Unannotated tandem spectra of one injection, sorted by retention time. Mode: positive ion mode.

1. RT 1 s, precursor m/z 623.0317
Abundant [25-100%]	477.989 540.006 558.018 623.032
Less abundant [5-25%]	331.949 393.967 413.977 415.970 455.987 475.994 541.012
Low abundance [0-5%]	269.939 309.949 351.958 353.956 373.968 457.977 478.982

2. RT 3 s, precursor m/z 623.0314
Abundant [25-100%]	477.990 540.005 623.032
Less abundant [5-25%]	287.949 329.958 331.957 351.958 353.958 393.971 413.974 415.969 455.988 475.992 541.011 558.018
Low abundance [0-5%]	333.952 457.989 478.974

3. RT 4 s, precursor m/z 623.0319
Abundant [25-100%]	540.005 623.033
Less abundant [5-25%]	289.941 331.956 351.959 393.969 413.977 415.973 455.990 475.995 477.989 541.006 558.016
Low abundance [0-5%]	291.938 329.959 333.950 457.983

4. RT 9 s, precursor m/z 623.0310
Abundant [25-100%]	477.990 540.007 623.032
Less abundant [5-25%]	331.957 393.971 413.976 415.975 455.987 475.994 541.005 558.014
Low abundance [0-5%]	289.944 329.956 351.962 353.955 395.965 411.982 478.988

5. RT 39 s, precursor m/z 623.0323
Abundant [25-100%]	477.988 540.006 558.018 623.033
Less abundant [5-25%]	289.943 331.957 351.960 393.970 413.977 415.969 455.988 475.998 478.985 541.010
Low abundance [0-5%]	269.937 371.967 395.968 494.006

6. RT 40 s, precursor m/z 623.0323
Abundant [25-100%]	477.990 540.005 558.017 623.033
Less abundant [5-25%]	331.954 351.961 353.952 393.971 413.977 415.972 455.988 475.992 541.007
Low abundance [0-5%]	247.933 457.983 478.985

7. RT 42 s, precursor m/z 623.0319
Abundant [25-100%]	477.985 540.006 558.015 623.033
Less abundant [5-25%]	287.951 290.924 331.954 351.963 393.971 413.979 415.971 455.988 457.988 475.994 478.987 541.010
Low abundance [0-5%]	289.942 291.940

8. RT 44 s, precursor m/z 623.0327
Abundant [25-100%]	540.005 558.017 623.033
Less abundant [5-25%]	289.943 331.954 393.970 413.975 415.969 455.986 475.993 477.987 541.011
Low abundance [0-5%]	291.936 351.966 353.955 411.984 457.989 478.981

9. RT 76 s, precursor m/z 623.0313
Abundant [25-100%]	477.990 540.007 558.017 623.031
Less abundant [5-25%]	351.962 393.968 413.978 415.973 455.988 457.984 475.995 541.007
Low abundance [0-5%]	125.991 331.953 353.956 395.966 476.996 559.022

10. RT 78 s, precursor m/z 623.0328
Abundant [25-100%]	477.988 540.005 558.016 623.032
Less abundant [5-25%]	289.943 331.955 349.966 351.962 393.971 413.976 415.972 455.984 457.980 475.995 478.992 541.004
Low abundance [0-5%]	125.990 290.929

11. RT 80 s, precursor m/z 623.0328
Abundant [25-100%]	477.989 540.007 558.016 623.032
Less abundant [5-25%]	289.944 290.934 331.954 351.961 393.973 413.981 415.973 455.987 475.993 541.007
Low abundance [0-5%]	287.947 291.938 353.957 559.015

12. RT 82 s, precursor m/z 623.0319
Abundant [25-100%]	540.006 623.032
Less abundant [5-25%]	289.946 291.942 331.957 393.971 413.979 415.969 455.988 475.996 477.987 541.013 558.018
Low abundance [0-5%]	248.982 274.929 349.967 351.962 559.016

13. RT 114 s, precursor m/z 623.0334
Abundant [25-100%]	477.989 540.004 558.016 623.030
Less abundant [5-25%]	289.943 331.954 351.959 393.971 413.977 415.974 455.988 457.986 475.992 541.005 559.019
Low abundance [0-5%]	269.939 290.928 602.027

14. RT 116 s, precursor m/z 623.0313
Abundant [25-100%]	477.987 540.006 558.017 623.032
Less abundant [5-25%]	247.934 287.947 331.955 351.961 393.971 413.976 415.973 455.987 457.976 475.993 541.010
Low abundance [0-5%]	289.943 332.946 353.956

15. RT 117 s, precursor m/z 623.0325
Abundant [25-100%]	477.988 540.005 558.019 623.033
Less abundant [5-25%]	289.939 331.954 351.958 393.969 413.978 415.974 455.986 475.994 541.010
Low abundance [0-5%]	269.936 287.948 329.958 371.969 457.983

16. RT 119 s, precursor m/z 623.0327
Abundant [25-100%]	477.991 540.007 558.015 623.034
Less abundant [5-25%]	289.944 331.956 351.960 373.963 393.971 413.977 415.973 455.988 475.992 541.007
Low abundance [0-5%]	311.944 329.961 478.982 559.021

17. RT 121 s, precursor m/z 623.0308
Abundant [25-100%]	477.989 540.006 623.032
Less abundant [5-25%]	329.960 331.952 393.972 413.974 415.971 455.987 457.980 475.995 541.009 558.017
Low abundance [0-5%]	125.990 287.947 351.959 352.945 478.985

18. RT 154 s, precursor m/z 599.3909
Abundant [25-100%]	184.169 216.122 298.202 385.268 599.389
Less abundant [5-25%]	84.081 123.119 185.173 202.108 217.127 242.137 245.148 285.179 299.205 302.202 386.272 499.301
Low abundance [0-5%]	500.308

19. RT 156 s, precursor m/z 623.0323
Abundant [25-100%]	477.990 540.006 623.032
Less abundant [5-25%]	289.945 311.953 351.961 393.972 395.965 413.979 415.970 455.986 475.995 541.009 558.017
Low abundance [0-5%]	125.991 287.953 291.937 457.980

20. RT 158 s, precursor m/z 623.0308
Abundant [25-100%]	540.006 558.017 623.034
Less abundant [5-25%]	289.945 331.954 393.969 413.981 415.969 455.989 475.994 477.989 541.008
Low abundance [0-5%]	311.948 353.964 395.968 457.984 559.023

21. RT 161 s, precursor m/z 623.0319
Abundant [25-100%]	477.991 540.006 558.017 623.032
Less abundant [5-25%]	125.992 331.951 351.958 353.957 393.972 413.978 415.971 455.985 475.994 478.991 541.010
Low abundance [0-5%]	311.948 395.966 493.996

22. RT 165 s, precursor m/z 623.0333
Abundant [25-100%]	477.990 540.007 558.013 623.032
Less abundant [5-25%]	289.943 331.952 337.105 351.959 393.973 413.979 415.972 455.990 457.984 475.992 541.003 559.029
Low abundance [0-5%]	299.180 478.990

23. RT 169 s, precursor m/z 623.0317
Abundant [25-100%]	477.991 540.006 558.013 623.031
Less abundant [5-25%]	156.012 285.021 287.948 289.944 331.955 333.953 341.159 393.973 413.974 415.972 455.990 457.992 475.993 541.008

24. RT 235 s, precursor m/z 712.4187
Abundant [25-100%]	398.231
Less abundant [5-25%]	376.249 377.250 399.234
Low abundance [0-5%]	316.226 358.237 359.233 381.187 400.239

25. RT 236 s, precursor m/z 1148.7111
Abundant [25-100%]	398.231
Less abundant [5-25%]	399.234 773.471 774.475
Low abundance [0-5%]	400.237 775.479

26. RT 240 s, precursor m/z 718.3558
Abundant [25-100%]	398.230 400.245
Less abundant [5-25%]	197.078 341.206 343.189 343.219 357.205 359.218 371.184 373.202 380.222 382.234 385.183 397.184 399.228 401.247
Low abundance [0-5%]	209.077 355.186

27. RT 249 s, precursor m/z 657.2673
Abundant [25-100%]	339.194 341.209 357.203
Less abundant [5-25%]	285.222 301.217 303.231 304.235 323.147 325.162 340.197 342.213 343.225 358.208 359.184 359.217
Low abundance [0-5%]	299.199 321.131 323.054

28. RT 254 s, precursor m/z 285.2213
Abundant [25-100%]	95.085 105.070 107.086 119.085 121.101 131.086 133.100 143.086 145.101 157.101 159.117 171.116 173.131 183.117 185.132 211.147 227.179 285.223

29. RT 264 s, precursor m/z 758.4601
Abundant [25-100%]	398.241 443.187 444.189
Less abundant [5-25%]	299.200 321.182 382.236 383.239 399.243 445.186
Low abundance [0-5%]	253.194 281.192 300.204 323.199 357.202 411.212 440.238 441.213 442.219

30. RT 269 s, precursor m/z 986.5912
Abundant [25-100%]	339.194 355.189
Less abundant [5-25%]	340.197 356.193 373.199 489.270 671.393 672.397 687.408
Low abundance [0-5%]	318.300 341.201 357.196 404.219 490.274 602.356 688.409

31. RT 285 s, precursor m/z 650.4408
Abundant [25-100%]	299.200 339.193
Less abundant [5-25%]	139.075 149.095 245.152 281.188 300.204 317.213 333.203 335.144 335.182 335.220 337.165 357.202
Low abundance [0-5%]	227.142 271.205 329.158 333.163

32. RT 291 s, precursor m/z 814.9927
Abundant [25-100%]	201.122 237.110 270.145 296.194 355.196 440.250 445.244 454.270 455.265 456.279 497.238 499.250 669.397
Less abundant [5-25%]	267.119 356.207 495.250 507.332 668.375

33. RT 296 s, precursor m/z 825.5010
Abundant [25-100%]	355.198 422.230 424.246
Less abundant [5-25%]	123.042 123.081 137.056 193.084 199.109 270.146 271.146 296.200 423.230 425.253 454.268 455.274 529.211 667.379 669.390

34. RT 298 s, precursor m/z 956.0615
Abundant [25-100%]	270.145 355.199 440.251 653.364 724.403 738.414 800.465 802.483 809.453 816.495 817.501 823.465 824.468
Less abundant [5-25%]	296.195 356.203 441.255 810.448 825.474

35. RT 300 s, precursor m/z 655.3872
Abundant [25-100%]	199.107 270.145 282.182 339.192 355.198 454.267
Less abundant [5-25%]	197.129 242.149 299.171 313.187 341.155 356.200 384.224 395.264 398.240 483.296 523.324 584.343

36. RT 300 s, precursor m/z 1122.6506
Abundant [25-100%]	355.198 454.266 667.377 752.430 753.434 837.480
Less abundant [5-25%]	270.145 356.200 455.269 582.327 668.387 669.383 754.438 838.489 839.492 924.510 1019.594 1122.662

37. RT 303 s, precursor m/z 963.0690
Abundant [25-100%]	355.198 440.251 653.362 738.414 816.497 817.501 823.467
Less abundant [5-25%]	270.145 296.198 408.224 409.281 441.253 454.266 537.340 654.366 739.417 818.504 824.470

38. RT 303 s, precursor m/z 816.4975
Abundant [25-100%]	211.145 296.198 409.282 816.498
Less abundant [5-25%]	152.107 183.149 263.140 297.199 390.213 391.202 407.234 408.225 409.231 410.286 424.255 537.341 538.340 665.399

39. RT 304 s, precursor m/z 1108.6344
Abundant [25-100%]	355.198 440.251 454.265 653.361 654.365 738.415 739.417 823.467 824.469
Less abundant [5-25%]	270.145 356.198 441.253 455.266 568.308 667.377 910.499 911.501 1108.639

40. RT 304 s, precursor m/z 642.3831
Abundant [25-100%]	123.043 199.107 270.144 296.195 355.198 384.224 385.237
Less abundant [5-25%]	137.057 209.078 211.146 223.093 242.152 271.149 283.116 299.171 325.165 356.204 440.254

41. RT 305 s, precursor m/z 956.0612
Abundant [25-100%]	355.198 440.250 653.362 738.415 802.482 803.486 823.468
Less abundant [5-25%]	270.145 282.182 395.266 408.224 441.253 454.266 523.325 654.364 739.419 804.488 824.471

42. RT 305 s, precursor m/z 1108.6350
Abundant [25-100%]	355.197 440.251 653.360 654.363 738.416 739.418 823.466 824.471
Less abundant [5-25%]	270.145 356.201 441.253 454.267 568.310 740.424 825.478 910.497 1005.571 1108.636

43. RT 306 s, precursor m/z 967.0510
Abundant [25-100%]	355.198 440.250 454.265 653.364 738.412 823.468 824.464 825.465
Less abundant [5-25%]	270.145 356.200 441.256 654.368 667.385 739.415 802.479 803.477 814.479 826.472

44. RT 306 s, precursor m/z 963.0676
Abundant [25-100%]	270.144 355.197 440.252 454.265 653.362 738.413 800.471 802.481 816.496 823.467 824.466 825.464
Less abundant [5-25%]	654.365 667.378 739.419 803.472 817.500 837.482

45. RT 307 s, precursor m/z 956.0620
Abundant [25-100%]	282.181 296.198 355.197 440.250 454.266 653.361 738.415 739.420 802.482 803.485 816.498 817.498 823.466 824.469
Less abundant [5-25%]	270.143 441.251 455.269 654.366

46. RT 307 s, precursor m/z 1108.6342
Abundant [25-100%]	355.199 440.249 441.256 653.362 654.367 738.413 823.465 824.473
Less abundant [5-25%]	356.199 454.264 522.331 568.308 667.374 734.478 739.418 740.421 910.500 1108.633

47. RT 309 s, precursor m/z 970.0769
Abundant [25-100%]	355.198 454.266 667.377 752.430 816.497 817.501 837.483
Less abundant [5-25%]	270.145 296.197 356.201 409.280 455.270 537.340 582.325 668.380 753.433 818.502 838.485

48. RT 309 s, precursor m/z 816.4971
Abundant [25-100%]	211.144 296.197 816.500
Less abundant [5-25%]	152.107 183.150 257.125 263.138 297.200 327.203 373.186 381.285 390.214 391.199 407.230 408.226 409.281 537.340 665.398

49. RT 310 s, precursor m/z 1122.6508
Abundant [25-100%]	355.198 454.266 455.269 667.377 752.429 837.483
Less abundant [5-25%]	270.143 356.202 568.374 582.327 668.378 669.385 753.433 754.437 838.486 839.489 924.511 1122.645

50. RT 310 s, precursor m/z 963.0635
Abundant [25-100%]	355.199 454.266 667.380 752.429 802.482 803.486 837.483
Less abundant [5-25%]	270.144 282.181 356.201 395.267 455.269 523.324 651.383 668.381 753.433 804.486 838.484

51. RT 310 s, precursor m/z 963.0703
Abundant [25-100%]	355.198 454.266 667.378 752.430 802.483 803.485 837.483
Less abundant [5-25%]	270.145 282.182 356.201 395.266 455.268 523.324 651.382 668.381 753.434 804.488 838.485

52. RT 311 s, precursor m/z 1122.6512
Abundant [25-100%]	355.197 454.266 667.378 752.430 837.483
Less abundant [5-25%]	270.144 356.200 455.268 582.326 668.381 753.433 754.433 838.487 839.487 924.515 1122.650
Low abundance [0-5%]	925.517 1019.588

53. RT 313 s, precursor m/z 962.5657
Abundant [25-100%]	355.198 454.266 667.377 752.431 802.481 803.484 816.498 817.501 837.481
Less abundant [5-25%]	270.146 296.195 346.176 356.201 445.247 455.269 668.383 753.434 838.485

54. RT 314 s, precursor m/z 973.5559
Abundant [25-100%]	270.146 346.176 355.198 445.245 454.267 455.268 667.378 752.429 817.485 818.486 837.483 838.479 839.482
Less abundant [5-25%]	296.197 334.176 356.201 668.379 753.432

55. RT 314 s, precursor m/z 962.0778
Abundant [25-100%]	270.145 296.196 355.198 454.267 455.267 667.377 752.428 816.498 817.501 837.483
Less abundant [5-25%]	300.191 445.244 537.342 668.384 753.435 818.504 824.467 838.481

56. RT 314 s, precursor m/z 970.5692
Abundant [25-100%]	334.176 346.176 355.198 445.244 454.266 455.267 667.378 752.430 817.482 818.486 837.484 838.482
Less abundant [5-25%]	270.144 296.196 356.201 668.380 753.430 839.487

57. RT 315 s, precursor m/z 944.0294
Abundant [25-100%]	263.138 346.176 445.246 638.388
Less abundant [5-25%]	123.041 199.107 264.139 347.177 355.197 360.192 397.245 440.250 446.248 539.319 542.299 639.391 756.424 803.468

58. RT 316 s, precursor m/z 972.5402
Abundant [25-100%]	334.177 346.176 360.193 445.245 516.283 542.297 624.371
Less abundant [5-25%]	199.107 335.180 355.198 397.245 446.248 454.266 543.301 625.374 756.429 825.445 841.481

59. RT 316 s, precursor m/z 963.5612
Abundant [25-100%]	355.197 454.267 455.269 667.378 752.430 803.466 804.467 837.481
Less abundant [5-25%]	270.146 282.182 356.200 395.265 582.323 652.372 668.380 753.434 805.471 838.484

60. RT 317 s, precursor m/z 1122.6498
Abundant [25-100%]	355.198 454.266 667.377 752.430 837.487
Less abundant [5-25%]	270.145 356.199 455.267 536.344 540.428 582.321 649.427 668.377 669.386 748.499 753.432 838.482 1122.654

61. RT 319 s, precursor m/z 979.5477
Abundant [25-100%]	334.176 346.177 360.192 445.245 542.298 638.388
Less abundant [5-25%]	199.107 318.181 335.180 347.179 397.245 446.248 516.281 539.319 543.302 639.389 756.429 841.483

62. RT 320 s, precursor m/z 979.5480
Abundant [25-100%]	334.177 346.176 360.192 445.245 542.298 638.386
Less abundant [5-25%]	199.108 335.180 347.180 397.245 446.247 457.245 516.283 539.319 543.300 639.390 756.427 841.484

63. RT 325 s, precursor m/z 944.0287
Abundant [25-100%]	277.155 346.174 445.244 624.373
Less abundant [5-25%]	199.107 278.159 360.195 397.247 446.248 459.260 539.316 542.299 587.314 625.375 756.437 841.481 842.487 912.519

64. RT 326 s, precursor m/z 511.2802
Abundant [25-100%]	123.041 508.331 511.279
Less abundant [5-25%]	97.064 123.077 125.060 149.097 165.065 165.088 181.083 193.059 195.100 209.080 223.096 235.132 265.104 267.121 509.340

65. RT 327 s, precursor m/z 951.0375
Abundant [25-100%]	277.155 346.177 445.245 638.386
Less abundant [5-25%]	199.108 278.159 318.180 347.180 360.193 397.244 446.248 459.260 539.320 542.299 601.335 639.391 756.434 841.481

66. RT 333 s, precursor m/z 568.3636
Abundant [25-100%]	190.159 218.154
Less abundant [5-25%]	119.084 124.077 162.089 191.164 219.158 233.080 251.093 257.176 350.247 532.343
Low abundance [0-5%]	131.085 148.075 163.074 200.144 351.255 550.352

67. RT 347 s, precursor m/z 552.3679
Abundant [25-100%]	190.158 218.154
Less abundant [5-25%]	123.040 124.075 181.084 191.162 200.143 219.156 516.347 534.357 535.362 552.366
Low abundance [0-5%]	119.085 123.080 161.084 162.090 173.133 220.164

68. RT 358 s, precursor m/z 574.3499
Abundant [25-100%]	357.204 574.350
Less abundant [5-25%]	123.042 358.207
Low abundance [0-5%]	137.057 181.084 195.102 197.080 237.109 329.154 359.209 556.338

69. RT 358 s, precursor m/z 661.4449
Abundant [25-100%]	659.429
Less abundant [5-25%]	123.042 123.080 137.057 181.085 183.061 191.180 255.117 265.143 269.137 283.058 329.155 339.142 339.187 341.161 599.359 658.418 659.332

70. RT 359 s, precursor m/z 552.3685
Abundant [25-100%]	190.159 218.154
Less abundant [5-25%]	124.075 162.091 191.162 219.157 516.347
Low abundance [0-5%]	117.070 119.085 133.102 148.077 159.116 176.106 200.144 201.125 352.262 534.360 535.360

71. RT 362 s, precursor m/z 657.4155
Abundant [25-100%]	267.123 323.185 415.176
Less abundant [5-25%]	149.059 163.112 219.174 268.125 324.189 416.178 433.186 471.238 472.241 527.300 528.304 657.413
Low abundance [0-5%]	161.081 379.248 489.249

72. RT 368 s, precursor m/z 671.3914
Abundant [25-100%]	123.040 137.059 179.066 181.084 197.078 209.077 218.155 237.109 253.105 255.121 313.165 323.147 325.160 339.193 355.186 357.206 669.342 671.391

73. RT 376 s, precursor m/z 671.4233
Abundant [25-100%]	360.214 407.240 671.425
Less abundant [5-25%]	123.041 361.217 408.242
Low abundance [0-5%]	181.084 195.101 209.078 329.158 341.158 343.201 353.168 355.181 388.248 421.258 430.293 615.355

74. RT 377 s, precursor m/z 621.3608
Abundant [25-100%]	621.361
Less abundant [5-25%]	521.308 540.008
Low abundance [0-5%]	97.064 123.040 193.080 255.120 283.056 284.062 301.069 393.969 475.992 477.992 519.287 558.016 565.301 618.461 619.443

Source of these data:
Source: Ochroconis constricta
Mass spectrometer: impact HD
Preparation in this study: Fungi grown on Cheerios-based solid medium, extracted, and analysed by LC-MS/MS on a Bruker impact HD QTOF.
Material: fungal culture extract
Medium: Cheerios-based medium
Title: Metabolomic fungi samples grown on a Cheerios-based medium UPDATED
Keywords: Metabolomic, fungi, Microbes, Cheerios
